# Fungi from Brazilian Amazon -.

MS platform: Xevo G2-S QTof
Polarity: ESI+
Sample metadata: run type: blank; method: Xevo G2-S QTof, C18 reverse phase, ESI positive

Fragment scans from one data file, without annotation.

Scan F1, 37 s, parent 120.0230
(102.009,0.26)
(102.015,0.52)
(103.024,0.02)
(120.023,1.00)

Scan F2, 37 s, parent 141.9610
(100.956,0.10)
(100.959,0.05)
(102.012,0.54)
(102.968,0.04)
(103.952,0.06)
(120.012,0.16)
(120.023,1.00)
(121.031,0.08)

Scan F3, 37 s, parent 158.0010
(102.012,0.41)
(106.991,0.23)
(113.963,0.11)
(114.967,0.04)
(114.973,0.08)
(120.022,1.00)
(125.986,0.16)
(128.951,0.20)
(130.005,0.38)
(130.012,0.17)
(130.968,0.03)
(131.002,0.03)
(135.939,0.03)
(138.042,0.03)
(141.956,0.06)
(143.039,0.21)
(143.822,0.03)
(143.995,0.06)
(145.019,0.02)
(146.960,0.04)
(148.017,0.14)
(155.830,0.02)

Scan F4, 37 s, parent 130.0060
(102.012,0.55)
(104.027,0.04)
(106.001,0.03)
(111.021,0.06)
(111.963,0.03)
(113.947,0.05)
(113.960,0.12)
(113.966,0.06)
(114.968,0.03)
(120.021,0.43)
(121.026,0.03)
(122.026,0.03)
(125.001,0.06)
(127.858,0.03)
(130.007,1.00)

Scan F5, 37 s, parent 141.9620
(102.013,0.84)
(102.117,0.05)
(103.010,0.07)
(106.045,0.06)
(111.025,0.10)
(120.023,1.00)
(121.023,0.06)
